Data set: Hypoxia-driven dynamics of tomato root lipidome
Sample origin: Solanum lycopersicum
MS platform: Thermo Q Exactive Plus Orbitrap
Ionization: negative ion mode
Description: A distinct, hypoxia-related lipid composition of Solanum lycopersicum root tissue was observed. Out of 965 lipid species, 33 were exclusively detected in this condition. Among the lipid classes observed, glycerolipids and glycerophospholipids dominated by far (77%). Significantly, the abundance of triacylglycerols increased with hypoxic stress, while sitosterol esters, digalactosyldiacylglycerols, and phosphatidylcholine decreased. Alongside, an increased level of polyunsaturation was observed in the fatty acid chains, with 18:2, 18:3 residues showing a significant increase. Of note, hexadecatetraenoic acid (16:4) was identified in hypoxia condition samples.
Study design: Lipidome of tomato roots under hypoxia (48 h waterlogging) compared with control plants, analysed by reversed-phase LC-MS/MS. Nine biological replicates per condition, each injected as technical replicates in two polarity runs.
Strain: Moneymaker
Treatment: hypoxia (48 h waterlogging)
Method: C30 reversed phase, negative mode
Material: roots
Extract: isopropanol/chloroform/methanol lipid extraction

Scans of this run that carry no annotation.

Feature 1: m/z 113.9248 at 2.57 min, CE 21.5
Dominant [above 70% of base peak]: 113.9248
Minor [10-30%]: 68.9942	69.9976
Trace [below 10%]: 60.9164	95.8696	97.9296

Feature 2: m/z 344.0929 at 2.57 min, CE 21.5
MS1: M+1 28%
Dominant [above 70% of base peak]: 299.0955
Major [30-70%]: 99.9243	115.9194
Minor [10-30%]: 100.9323	144.9223	149.9347	193.9255	209.8661
Trace [below 10%]: 75.1096	113.0941	137.9382	328.3821	333.7402

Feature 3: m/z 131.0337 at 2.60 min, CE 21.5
Dominant [above 70% of base peak]: 99.9243	113.9247
Minor [10-30%]: 87.0436	98.9376	131.0335

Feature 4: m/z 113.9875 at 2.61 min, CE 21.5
Dominant [above 70% of base peak]: 68.9942	69.9976
Major [30-70%]: 70.0333	97.9298
Minor [10-30%]: 113.9874
Trace [below 10%]: 74.9211

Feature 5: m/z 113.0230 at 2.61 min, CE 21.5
Dominant [above 70% of base peak]: 68.9942

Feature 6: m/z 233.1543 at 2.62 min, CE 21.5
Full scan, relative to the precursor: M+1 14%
Dominant [above 70% of base peak]: 233.1541
Trace [below 10%]: 66.6493	69.7049	71.2125	71.2167	76.9690	109.5716	121.4212	129.0171	130.5490	195.7520

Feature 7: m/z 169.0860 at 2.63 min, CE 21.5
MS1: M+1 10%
Dominant [above 70% of base peak]: 125.0957
Major [30-70%]: 169.0855
Minor [10-30%]: 70.8929
Trace [below 10%]: 69.0763	71.0486

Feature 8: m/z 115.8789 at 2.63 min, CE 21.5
Dominant [above 70% of base peak]: 99.9243

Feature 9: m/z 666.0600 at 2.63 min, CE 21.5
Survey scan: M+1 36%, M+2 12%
Dominant [above 70% of base peak]: 666.0597
Trace [below 10%]: 74.0083	74.0843	280.8793	333.8901	401.0312	569.5557

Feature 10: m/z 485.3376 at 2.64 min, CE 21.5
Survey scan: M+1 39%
Dominant [above 70% of base peak]: 288.2925
Major [30-70%]: 485.3379
Trace [below 10%]: 53.9276	196.0372	214.0482

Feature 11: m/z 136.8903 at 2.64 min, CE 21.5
Dominant [above 70% of base peak]: 136.8904
Major [30-70%]: 70.0407
Trace [below 10%]: 93.0329

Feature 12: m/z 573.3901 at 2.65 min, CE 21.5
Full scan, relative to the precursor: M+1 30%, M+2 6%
Dominant [above 70% of base peak]: 513.3687
Major [30-70%]: 288.2925
Trace [below 10%]: 57.0422

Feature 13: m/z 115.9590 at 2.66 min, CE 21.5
Dominant [above 70% of base peak]: 99.9243
Trace [below 10%]: 115.9571

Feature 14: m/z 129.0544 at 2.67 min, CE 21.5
Dominant [above 70% of base peak]: 85.0279	88.0378	99.9242	129.0539

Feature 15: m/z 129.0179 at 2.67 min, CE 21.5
Dominant [above 70% of base peak]: 70.4178
Minor [10-30%]: 60.4071	60.4970	64.0326	70.4136	74.3250	99.9243	113.1733	116.3626	121.7630

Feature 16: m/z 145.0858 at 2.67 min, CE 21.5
Dominant [above 70% of base peak]: 100.9321	115.9193
Minor [10-30%]: 116.9193
Trace [below 10%]: 99.9243	101.9322	116.9272

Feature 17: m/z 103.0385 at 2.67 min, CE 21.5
Dominant [above 70% of base peak]: 100.9243
Major [30-70%]: 57.0330
Minor [10-30%]: 98.0712	99.9248	103.0383

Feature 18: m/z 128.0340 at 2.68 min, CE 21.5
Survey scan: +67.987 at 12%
Dominant [above 70% of base peak]: 70.8687	128.0340
Minor [10-30%]: 51.2922	89.5296	97.0750	99.9245

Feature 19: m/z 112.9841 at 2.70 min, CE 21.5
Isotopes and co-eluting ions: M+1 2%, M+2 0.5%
Dominant [above 70% of base peak]: 68.9942
Trace [below 10%]: 112.9842

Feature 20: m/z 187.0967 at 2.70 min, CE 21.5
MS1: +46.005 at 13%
Dominant [above 70% of base peak]: 187.0966
Major [30-70%]: 125.0958
Minor [10-30%]: 113.9248
Trace [below 10%]: 64.9920	67.9437	97.9298	98.9377	99.9242	115.9188	142.9281	143.1054	145.9213	169.0871

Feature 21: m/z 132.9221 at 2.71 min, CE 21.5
Dominant [above 70% of base peak]: 115.9193
Minor [10-30%]: 132.9221
Trace [below 10%]: 100.9321	116.9193

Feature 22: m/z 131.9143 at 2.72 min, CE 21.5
Dominant [above 70% of base peak]: 115.9193
Minor [10-30%]: 69.0556	99.9243
Trace [below 10%]: 69.0514	100.9322

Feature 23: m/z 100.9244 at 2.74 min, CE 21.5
Dominant [above 70% of base peak]: 100.9321
Major [30-70%]: 99.9242	100.9245
Trace [below 10%]: 100.8981	100.9628

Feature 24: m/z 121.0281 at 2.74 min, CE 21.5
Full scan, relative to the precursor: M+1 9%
Dominant [above 70% of base peak]: 121.0281
Trace [below 10%]: 70.0785	70.0828

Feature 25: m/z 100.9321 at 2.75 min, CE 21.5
Dominant [above 70% of base peak]: 100.9321
Major [30-70%]: 99.9243	100.9245
Trace [below 10%]: 100.8954	100.9023	100.9652

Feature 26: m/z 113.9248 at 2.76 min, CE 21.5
Dominant [above 70% of base peak]: 113.9248
Minor [10-30%]: 68.9942	69.9975	97.9297
Trace [below 10%]: 56.9115	93.9312

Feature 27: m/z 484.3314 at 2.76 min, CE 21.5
Dominant [above 70% of base peak]: 287.2863	484.3309
Trace [below 10%]: 196.0378	218.8432	288.2940

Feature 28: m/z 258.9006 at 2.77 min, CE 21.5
Dominant [above 70% of base peak]: 200.8581
Trace [below 10%]: 99.9241

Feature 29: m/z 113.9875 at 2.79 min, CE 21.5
Dominant [above 70% of base peak]: 68.9942	69.9976
Major [30-70%]: 97.9298
Minor [10-30%]: 113.9875
Trace [below 10%]: 84.9435

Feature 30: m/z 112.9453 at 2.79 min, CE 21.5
Dominant [above 70% of base peak]: 68.9942
Trace [below 10%]: 69.2776

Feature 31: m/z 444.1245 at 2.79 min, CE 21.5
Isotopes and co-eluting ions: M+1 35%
Dominant [above 70% of base peak]: 399.1270
Major [30-70%]: 99.9243	144.9218
Minor [10-30%]: 63.0909	100.9322	115.9193	217.7803	306.2070	328.8989	391.8790	400.1349

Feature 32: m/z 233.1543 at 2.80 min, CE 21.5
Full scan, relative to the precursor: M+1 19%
Dominant [above 70% of base peak]: 233.1542
Trace [below 10%]: 70.9055	83.0485	147.8431

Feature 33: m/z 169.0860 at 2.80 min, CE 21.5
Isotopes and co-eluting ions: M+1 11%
Dominant [above 70% of base peak]: 125.0957
Major [30-70%]: 169.0859
Minor [10-30%]: 70.8899	70.8941
Trace [below 10%]: 71.0486	97.0642	130.0892

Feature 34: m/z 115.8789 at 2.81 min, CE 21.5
Dominant [above 70% of base peak]: 99.9242
Trace [below 10%]: 115.8802

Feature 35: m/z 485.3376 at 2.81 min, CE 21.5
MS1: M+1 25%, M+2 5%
Dominant [above 70% of base peak]: 288.2924	485.3376
Trace [below 10%]: 53.9276	196.0372	214.0479

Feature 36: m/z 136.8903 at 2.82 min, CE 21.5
Dominant [above 70% of base peak]: 136.8904
Minor [10-30%]: 70.6434
Trace [below 10%]: 70.6393	76.5258	79.3005	80.3373	93.0331

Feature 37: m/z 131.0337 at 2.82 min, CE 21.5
Dominant [above 70% of base peak]: 113.9247
Major [30-70%]: 99.9242
Minor [10-30%]: 70.9473	87.0436
Trace [below 10%]: 92.1249

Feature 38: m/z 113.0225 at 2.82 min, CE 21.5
Dominant [above 70% of base peak]: 68.9942
Trace [below 10%]: 69.7815

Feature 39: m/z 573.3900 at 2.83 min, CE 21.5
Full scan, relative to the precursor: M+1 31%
Dominant [above 70% of base peak]: 513.3687
Major [30-70%]: 288.2924
Trace [below 10%]: 57.0422	224.0686

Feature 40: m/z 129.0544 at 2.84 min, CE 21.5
Dominant [above 70% of base peak]: 71.2138
Major [30-70%]: 62.6728	71.2089	71.2174	85.0279	93.3060	99.9241	129.0536
Minor [10-30%]: 76.8678	77.5089	98.3925

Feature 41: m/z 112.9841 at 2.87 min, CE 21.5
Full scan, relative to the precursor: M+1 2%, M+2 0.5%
Dominant [above 70% of base peak]: 68.9942
Minor [10-30%]: 112.9841

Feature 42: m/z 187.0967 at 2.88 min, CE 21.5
Dominant [above 70% of base peak]: 187.0968
Major [30-70%]: 113.9248	125.0958
Minor [10-30%]: 98.9376
Trace [below 10%]: 59.8876	71.0622	88.8614	97.9298	99.9240	115.9197	142.9281	158.8926	163.1445

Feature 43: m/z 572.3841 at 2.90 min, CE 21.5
Dominant [above 70% of base peak]: 512.3623
Major [30-70%]: 287.2860
Minor [10-30%]: 71.0009	158.9744	513.3698
Trace [below 10%]: 56.9304	86.9497	259.7946	333.2906

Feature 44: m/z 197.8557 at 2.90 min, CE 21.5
Dominant [above 70% of base peak]: 197.8557
Trace [below 10%]: 53.0122	73.8830	110.0038	189.9824

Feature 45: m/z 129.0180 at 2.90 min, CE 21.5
Dominant [above 70% of base peak]: 99.9241
Major [30-70%]: 106.9861	125.0138

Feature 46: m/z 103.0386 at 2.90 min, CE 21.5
Dominant [above 70% of base peak]: 100.9242
Major [30-70%]: 57.0329
Minor [10-30%]: 59.0484	99.9242	103.0384

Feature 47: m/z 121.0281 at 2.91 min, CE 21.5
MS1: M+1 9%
Dominant [above 70% of base peak]: 121.0281
Trace [below 10%]: 51.8982	60.9916	82.0361

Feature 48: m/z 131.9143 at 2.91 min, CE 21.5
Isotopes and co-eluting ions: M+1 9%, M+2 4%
Dominant [above 70% of base peak]: 115.9193
Minor [10-30%]: 99.9243
Trace [below 10%]: 100.9320

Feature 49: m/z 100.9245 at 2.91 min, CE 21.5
Dominant [above 70% of base peak]: 100.9245
Minor [10-30%]: 69.0536

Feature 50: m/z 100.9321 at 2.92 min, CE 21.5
Dominant [above 70% of base peak]: 100.9321
Trace [below 10%]: 86.8777

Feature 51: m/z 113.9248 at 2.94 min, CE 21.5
Dominant [above 70% of base peak]: 113.9248
Minor [10-30%]: 68.9942	69.9976	97.9300
Trace [below 10%]: 95.0992

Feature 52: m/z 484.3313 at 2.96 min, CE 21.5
Dominant [above 70% of base peak]: 287.2859	484.3307
Minor [10-30%]: 71.0352
Trace [below 10%]: 128.0907	196.0370	287.3179	288.2907	313.9673	378.1830

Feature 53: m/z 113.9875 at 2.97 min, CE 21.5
Dominant [above 70% of base peak]: 68.9942	69.9976
Major [30-70%]: 70.0334	97.9298
Minor [10-30%]: 113.9873
Trace [below 10%]: 52.9851

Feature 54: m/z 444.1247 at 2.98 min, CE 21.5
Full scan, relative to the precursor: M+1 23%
Dominant [above 70% of base peak]: 99.9242	399.1270
Major [30-70%]: 115.9192	144.9220
Minor [10-30%]: 100.9321
Trace [below 10%]: 185.0540

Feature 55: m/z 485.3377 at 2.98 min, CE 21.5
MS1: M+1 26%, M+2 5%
Dominant [above 70% of base peak]: 288.2925	485.3376
Trace [below 10%]: 53.9275	196.0373	214.0480

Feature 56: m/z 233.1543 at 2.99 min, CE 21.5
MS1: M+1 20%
Dominant [above 70% of base peak]: 233.1543
Trace [below 10%]: 57.0331	90.1139	99.0072	101.9442	188.9409

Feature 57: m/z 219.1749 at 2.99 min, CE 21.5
Dominant [above 70% of base peak]: 219.1748
Trace [below 10%]: 53.0094	57.0328	63.0746	68.9964	70.9031	70.9074	85.0274	99.0072	129.0178	172.8271	173.0081	175.8601	186.8865	210.0075

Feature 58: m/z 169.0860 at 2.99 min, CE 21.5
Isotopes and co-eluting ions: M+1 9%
Dominant [above 70% of base peak]: 125.0958
Major [30-70%]: 70.8939
Minor [10-30%]: 169.0861
Trace [below 10%]: 77.0215	85.0648

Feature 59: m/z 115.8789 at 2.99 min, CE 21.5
Dominant [above 70% of base peak]: 99.9242
Trace [below 10%]: 115.8826

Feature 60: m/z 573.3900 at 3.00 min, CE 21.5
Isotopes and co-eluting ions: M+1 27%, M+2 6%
Dominant [above 70% of base peak]: 513.3688
Minor [10-30%]: 288.2924
Trace [below 10%]: 57.0423	70.0428
